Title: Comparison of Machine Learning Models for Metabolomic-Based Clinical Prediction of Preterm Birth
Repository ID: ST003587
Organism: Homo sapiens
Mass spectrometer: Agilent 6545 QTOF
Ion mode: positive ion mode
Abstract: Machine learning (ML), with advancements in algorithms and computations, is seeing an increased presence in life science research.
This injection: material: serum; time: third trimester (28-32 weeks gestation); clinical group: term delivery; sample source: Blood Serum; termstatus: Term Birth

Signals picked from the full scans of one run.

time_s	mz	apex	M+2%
278	173.096	5.8e2	-
279	929.544	2.3e3	-
279	451.249	1.5e3	-
279	135.080	1.1e3	-
279	664.375	6.7e2	-
279	403.219	6.5e2	-
279	221.078	2.3e3	-
279	124.036	1.0e3	-
279	252.159	9.1e2	-
279	153.554	6.3e2	-
279	139.075	1.1e3	-
279	203.044	9.4e2	-
279	137.096	6.8e2	-
279	469.276	6.7e2	-
280	290.195	2.1e3	-
280	192.101	1.5e3	-
280	234.122	1.3e3	-
280	663.873	7.6e2	-
280	195.099	3.0e3	-
280	307.099	1.0e3	-
280	672.878	7.5e2	-
280	263.124	7.1e2	-
281	233.114	3.5e3	-
281	183.062	2.7e3	-
281	144.549	1.8e3	-
281	279.119	1.2e3	-
281	205.044	7.4e2	-
281	350.224	6.2e2	-
282	728.914	7.3e2	-
282	261.156	6.5e2	-
282	167.106	6.5e2	-
282	262.088	6.4e2	-
282	169.086	1.9e3	-
282	471.195	1.8e3	25
282	471.735	1.2e3	-
282	678.398	6.6e2	-
282	699.438	6.2e2	-
283	257.135	3.2e3	-
283	250.143	2.1e3	-
283	269.098	2.0e3	-
283	289.101	9.1e2	-
283	211.057	8.0e2	-
283	735.437	3.0e3	-
283	143.118	1.9e3	-
283	397.158	1.4e3	-
283	189.050	7.5e2	-
283	269.135	3.2e3	-
283	335.135	1.4e3	-
284	120.080	4.3e3	-
284	223.110	1.4e3	-
284	211.131	1.2e3	-
284	719.407	1.0e3	-
284	103.054	6.0e2	-
284	452.736	3.6e3	-
284	268.151	1.3e3	-
284	219.098	9.8e2	-
284	783.946	9.2e2	-
284	775.444	9.2e2	-
284	225.128	8.4e2	-
284	587.336	6.1e2	-
284	264.124	5.9e2	-
285	265.120	2.3e3	-
285	728.413	9.5e2	-
285	727.409	7.1e2	-
285	624.370	3.9e3	-
285	830.476	9.3e2	-
285	597.765	1.5e3	-
285	383.130	1.2e3	-
285	411.495	9.5e2	-
285	782.943	6.0e2	-
286	608.755	1.3e3	-
286	238.143	1.1e3	-
286	774.942	8.3e2	-
286	461.217	6.9e2	-
286	789.463	6.1e2	-
286	677.397	1.6e3	-
286	750.425	6.2e2	-
286	289.160	5.9e2	-
286	363.478	9.0e2	-
286	323.094	7.1e2	-
286	838.478	6.8e2	-
286	830.977	6.7e2	-
286	217.083	6.5e2	-
286	592.344	6.3e2	-
287	301.136	2.6e3	-
287	253.140	2.2e3	-
287	525.738	1.3e3	-
287	736.439	1.1e3	-
287	121.089	1.7e3	-
287	834.497	1.6e3	-
287	231.098	9.4e2	-
287	201.111	8.9e2	-
287	126.593	7.7e2	-
287	405.758	7.7e2	-
287	554.249	6.1e2	-
287	355.135	1.9e3	-
287	391.192	1.5e3	-
287	495.275	6.8e2	-
287	917.526	5.9e2	-
288	209.115	2.2e3	-
288	261.069	8.8e2	-
288	132.039	8.3e2	-
288	839.982	6.9e2	-
288	273.159	6.0e2	-
288	111.525	8.4e2	-
288	831.478	6.3e2	-
288	345.150	2.1e3	-
288	666.269	1.6e3	-
288	655.278	1.5e3	-
288	227.087	1.1e3	-
288	449.838	8.7e2	-
288	685.101	6.3e2	-
288	414.234	6.1e2	-
288	674.251	6.0e2	-
289	839.480	9.6e2	-
289	432.707	6.9e2	-
289	792.199	6.5e2	-
289	306.205	1.9e3	-
289	161.057	1.4e3	-
289	864.406	1.4e3	-
289	676.668	1.2e3	-
289	791.799	7.8e2	-
289	791.997	7.2e2	-
289	120.044	6.2e2	-
289	165.088	2.2e3	-
289	122.059	1.7e3	-
289	257.099	1.5e3	-
289	197.078	1.3e3	-
289	565.223	9.0e2	-
289	576.214	8.0e2	-
289	260.138	6.2e2	-
290	215.125	1.3e3	-
290	252.156	8.9e2	-
290	240.127	8.0e2	-
290	886.009	7.2e2	-
290	475.324	4.1e3	-
290	580.344	7.1e2	-
290	941.543	6.6e2	-
290	613.338	2.1e3	-
290	788.465	1.2e3	-
290	233.114	1.1e3	-
290	538.808	1.0e3	-
290	144.549	1.0e3	-
290	950.548	8.4e2	-
290	311.079	6.4e2	-
290	203.065	6.2e2	-
291	318.164	1.5e3	-
291	95.085	1.1e3	-
291	137.059	8.5e2	-
291	461.292	6.0e2	-
291	271.114	2.4e3	-
291	157.085	2.4e3	-
291	97.065	1.4e3	-
291	957.570	1.3e3	-
291	212.126	7.5e2	-
291	698.404	6.0e2	-
291	297.179	2.8e3	-
291	317.155	1.7e3	-
292	483.274	7.4e2	-
292	347.159	5.9e2	-
292	98.975	5.9e2	-
292	247.055	3.0e3	-
292	141.536	1.1e3	-
292	98.044	8.0e2	-
292	263.124	7.0e2	-
293	846.504	1.9e3	-
293	271.060	1.6e3	-
293	172.133	9.2e2	-
293	109.101	6.1e2	-
293	231.122	6.1e2	-
293	229.104	3.6e3	-
293	352.164	1.6e3	-
293	372.224	1.0e3	-
293	202.122	6.1e2	-
293	997.578	6.1e2	-
293	143.070	8.5e2	-
294	315.134	8.5e2	-
294	257.135	7.7e2	-
295	539.309	9.9e2	-
295	167.106	6.7e2	-
295	281.184	6.8e2	-
295	649.876	9.8e2	-
295	594.343	9.7e2	-
296	297.093	1.2e3	-
296	133.099	7.1e2	-
296	483.286	7.0e2	-
296	217.154	2.3e3	-
296	199.094	1.9e3	-
296	182.190	1.1e3	-
296	265.140	9.9e2	-
296	899.531	7.2e2	-
296	486.188	6.9e2	-
296	809.470	6.1e2	-
296	971.370	5.9e2	-
296	387.161	2.3e3	-
296	657.366	1.0e3	-
297	340.176	1.9e3	-
297	705.912	8.5e2	-
297	435.218	1.0e3	-
298	109.064	1.8e3	-
